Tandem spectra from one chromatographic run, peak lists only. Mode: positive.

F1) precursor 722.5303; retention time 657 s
Dominant	117.0912, 175.1345, 267.1824, 389.2540, 447.2925, 467.3113, 505.3361, 621.4199, 679.4607, 685.4363

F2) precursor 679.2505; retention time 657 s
Dominant	337.1071, 365.1367, 366.1405
Intermediate	327.2292, 338.1066, 383.1428, 609.4880, 663.4545, 677.4095, 677.4587

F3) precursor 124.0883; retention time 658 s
Dominant	124.0882
Minor	84.0575, 101.9472, 107.0716, 110.0975, 121.9604

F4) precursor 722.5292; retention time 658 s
Dominant	99.0820, 117.0917, 325.2200, 389.2511, 447.2944, 496.3333, 505.3385, 563.3757, 621.4114, 679.4647

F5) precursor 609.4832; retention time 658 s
Dominant	327.2292, 609.4840
Intermediate	87.0449, 158.9640, 164.9230, 226.9546, 328.2345, 337.1087, 606.7006, 607.4011

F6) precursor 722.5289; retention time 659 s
Dominant	117.0915, 267.1776, 305.8723, 389.2526, 447.2941, 467.3147, 505.3388, 525.3536, 563.3742, 679.4608

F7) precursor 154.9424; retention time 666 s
Dominant	84.9628, 113.9649, 118.9218, 136.9306, 154.9419
Intermediate	126.9769, 131.9516, 131.9731, 141.9597, 149.9661

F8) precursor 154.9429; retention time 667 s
Dominant	136.9337, 154.9436
Intermediate	84.9614, 113.9400, 113.9632, 129.0189, 131.9768, 132.9742, 142.9745, 149.9600

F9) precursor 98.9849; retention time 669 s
Dominant	98.9852
Intermediate	87.0037, 88.0058, 96.0110
Minor	77.9994, 85.9648, 90.9478, 95.9334, 96.9959, 97.0108

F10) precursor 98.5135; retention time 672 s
Dominant	87.0055, 96.0106
Intermediate	74.9535, 78.0022, 80.9743, 86.0082, 88.0035, 89.0041, 95.0100
Minor	90.9360

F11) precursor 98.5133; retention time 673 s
Dominant	87.0053, 96.0098
Intermediate	86.0015, 90.9475, 97.0112
Minor	74.9373, 82.9990

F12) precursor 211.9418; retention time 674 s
Dominant	105.0344, 149.0629, 188.9257, 211.9401
Intermediate	84.9603, 125.9848, 163.0842, 180.9066, 193.9308, 197.0296

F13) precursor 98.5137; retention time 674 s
Dominant	87.0051, 96.0105
Intermediate	80.9726, 86.0075, 90.8950, 90.9490, 97.0094
Minor	91.9521

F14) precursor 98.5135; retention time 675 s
Dominant	87.0050, 96.0107
Intermediate	78.0015, 88.0089, 90.9472, 95.0136, 97.0100
Minor	80.9641, 86.0068, 86.9741

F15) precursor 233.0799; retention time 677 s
Dominant	211.9414, 233.0785
Intermediate	105.0352, 170.9171, 188.9261, 193.9305, 194.1002, 206.9367, 209.9480, 229.9404

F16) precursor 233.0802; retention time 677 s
Dominant	209.9456, 211.9424, 233.0793
Intermediate	105.0331, 170.9106, 180.9132, 186.9355, 188.9295, 193.9296, 209.0692

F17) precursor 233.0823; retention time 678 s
Dominant	105.0344, 211.9426, 215.0251, 233.0797
Intermediate	162.8997, 163.0795, 169.9138, 188.9256, 197.0124, 208.9452

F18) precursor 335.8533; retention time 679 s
Dominant	250.8815, 330.8461
Intermediate	234.9081, 258.9375, 268.8922, 294.8790, 299.3564, 300.8977, 311.8336, 312.8326

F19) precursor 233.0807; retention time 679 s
Dominant	188.9252, 211.9404, 233.0796
Intermediate	105.0341, 160.9920, 170.9190, 171.9404, 193.9254, 209.9457, 229.9052

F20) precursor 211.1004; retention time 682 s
Dominant	149.0615
Intermediate	105.0349, 106.0401, 150.0622, 152.9034, 170.9131, 188.9236, 193.9310
Minor	155.9803, 198.9760

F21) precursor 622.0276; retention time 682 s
Dominant	622.0269
Intermediate	245.9387, 246.9249, 247.9383, 289.9525, 349.9684, 401.7610, 420.7878, 540.0120, 567.6691

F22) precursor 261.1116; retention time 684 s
Dominant	261.1110
Intermediate	105.0340, 166.0156, 168.9257, 192.9410, 219.8974, 225.1224, 237.9040, 239.9489, 256.9497

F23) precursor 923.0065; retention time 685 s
Dominant	677.9808, 789.9980, 923.0134
Intermediate	227.9305, 245.9412, 247.9341, 250.9170, 321.9325, 565.9606, 678.9775

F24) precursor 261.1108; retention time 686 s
Dominant	261.1101
Intermediate	160.9871, 163.0844, 177.0786, 215.0047, 227.9128, 235.9655, 245.2243, 246.9142, 249.9137

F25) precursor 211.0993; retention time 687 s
Dominant	105.0330, 149.0604
Intermediate	151.0717
Minor	188.9255

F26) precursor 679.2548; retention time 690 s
Dominant	337.1026, 365.1350
Intermediate	246.0398, 338.1049, 366.1440, 372.8367, 418.2236, 520.4905, 594.6717, 671.1329

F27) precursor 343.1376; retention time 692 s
Dominant	163.0761
Intermediate	105.0359, 164.0778

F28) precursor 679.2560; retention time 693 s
Dominant	337.1042, 365.1363, 366.1393
Intermediate	105.0325, 338.0283, 338.1089, 367.1412, 368.1520, 448.1891, 642.0277

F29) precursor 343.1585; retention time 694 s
Dominant	163.0757
Intermediate	105.0334, 164.0803

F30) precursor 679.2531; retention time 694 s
Dominant	337.1058, 365.1355
Intermediate	149.0599, 338.1068, 366.1353, 391.8132, 405.0106, 621.3537, 631.2130, 647.6237

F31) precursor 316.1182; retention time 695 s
Dominant	149.0602
Intermediate	105.0355, 150.0625

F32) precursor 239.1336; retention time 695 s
Dominant	105.0333, 163.0767
Intermediate	96.9395, 117.0908, 164.0779, 170.9170, 188.9272, 197.0130, 211.9429, 233.9243

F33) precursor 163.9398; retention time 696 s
Dominant	105.0338
Intermediate	77.0387, 105.9336, 106.0367, 119.0017, 119.9763, 139.9775

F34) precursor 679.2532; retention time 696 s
Dominant	337.1024, 365.1353
Intermediate	163.0814, 299.2387, 338.1154, 366.1374, 367.1410, 479.0725, 509.4714, 537.9678

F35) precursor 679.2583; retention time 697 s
Dominant	337.1065, 365.1384
Intermediate	165.1445, 337.0660, 366.1370, 541.2398, 662.6636
Minor	430.7438, 575.8261, 661.0103

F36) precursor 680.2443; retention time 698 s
Dominant	337.1084, 365.1349, 366.1461
Intermediate	105.0317, 338.1023, 364.1422, 364.8658, 367.2219, 558.8661, 566.1993

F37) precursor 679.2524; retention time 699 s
Dominant	337.1066, 365.1353, 366.1454
Intermediate	161.0194, 163.0780, 338.1146, 365.0803, 618.7120, 628.0787, 642.6618

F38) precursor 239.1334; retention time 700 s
Dominant	163.0771
Intermediate	105.0341, 117.0932, 123.0429, 193.9311, 194.9882, 211.9567, 215.9109, 218.9503, 233.9195

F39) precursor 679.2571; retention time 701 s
Dominant	337.1040, 365.1381
Intermediate	178.0084, 261.1122, 315.7986, 336.9606, 337.0414, 338.1053, 636.8885, 638.1321

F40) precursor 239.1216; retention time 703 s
Dominant	105.0357, 163.0777
Intermediate	106.0403, 117.0899, 150.9890, 160.9420, 163.1321, 164.0862, 188.9204, 215.0222

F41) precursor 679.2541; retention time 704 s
Dominant	337.1095, 365.1353
Intermediate	150.0655, 338.1039, 366.1473, 518.2024
Minor	164.9332, 337.0618, 399.0790, 419.1992

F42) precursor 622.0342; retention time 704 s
Dominant	622.0272
Intermediate	105.0341, 125.9919, 212.9182, 224.9772, 267.9370, 337.1028, 477.9926, 533.2469, 540.0001

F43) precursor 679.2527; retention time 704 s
Dominant	337.1057, 365.1357
Intermediate	366.1380, 483.8055
Minor	196.0266

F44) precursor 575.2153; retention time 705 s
Dominant	337.1068, 365.1423, 366.1373
Intermediate	148.0562, 261.1140, 338.0969, 347.0374, 392.9157, 404.7971, 412.2532

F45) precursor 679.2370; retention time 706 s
Dominant	337.1071, 365.1391
Intermediate	311.6894, 338.1093, 366.0667, 366.1399, 470.5148, 524.4039, 528.4664, 560.8295

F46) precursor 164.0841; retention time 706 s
Dominant	105.0338
Intermediate	77.0380, 98.9811, 107.0715, 119.9534, 136.9488, 139.9789, 155.9765

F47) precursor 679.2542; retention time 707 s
Dominant	337.1050, 365.1361
Intermediate	366.1409, 367.1409, 436.7778, 452.8799, 479.2468, 641.9841
Minor	230.9811, 338.1049

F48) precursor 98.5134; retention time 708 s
Dominant	87.0046, 96.0075
Intermediate	97.0096

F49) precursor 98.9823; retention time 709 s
Dominant	98.9849
Intermediate	87.0064, 96.0094
Minor	80.9724, 97.0114

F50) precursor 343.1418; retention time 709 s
Dominant	105.0357, 163.0762
Intermediate	149.0560, 163.0445, 164.0787
Minor	106.0353, 284.8690, 296.1086

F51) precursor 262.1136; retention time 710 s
Dominant	105.0376, 123.1092, 154.9428, 172.9525, 215.9127, 235.0095, 249.0462, 251.9331, 256.8915, 262.1119

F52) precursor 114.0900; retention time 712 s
Dominant	90.9485, 108.9596
Intermediate	91.0036, 99.0083, 100.9455

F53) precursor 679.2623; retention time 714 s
Dominant	337.1079, 365.1362
Intermediate	338.1094, 365.0744, 366.0927, 366.1344, 367.1404, 586.3133
Minor	583.2628, 628.7501

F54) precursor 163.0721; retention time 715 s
Dominant	105.0342, 163.0756
Intermediate	95.0508
Minor	77.0399, 91.0535, 139.9846, 143.9610

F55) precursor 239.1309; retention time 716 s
Dominant	105.0347, 163.0766
Intermediate	95.0541, 142.9970, 149.9847, 158.9113, 163.0367, 197.9342, 203.9091, 215.9178

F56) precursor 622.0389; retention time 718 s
Dominant	622.0336
Intermediate	149.0634, 245.9407, 331.9533, 442.8569, 477.9893, 534.8256, 540.0040, 558.2652, 603.9361

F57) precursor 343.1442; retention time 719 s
Dominant	105.0339, 163.0761
Intermediate	164.0782

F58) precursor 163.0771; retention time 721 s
Dominant	105.0355, 163.0765
Minor	117.9471, 117.9862, 118.9408, 131.0356, 131.9797, 139.9813

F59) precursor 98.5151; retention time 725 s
Dominant	74.9522, 87.0043, 96.0093

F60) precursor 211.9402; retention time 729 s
Dominant	105.0350, 149.0603, 150.0622
Intermediate	106.0364, 123.0436, 125.9882
Minor	207.1418

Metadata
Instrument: maXis
Run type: blank
Study: Danone fermentation study
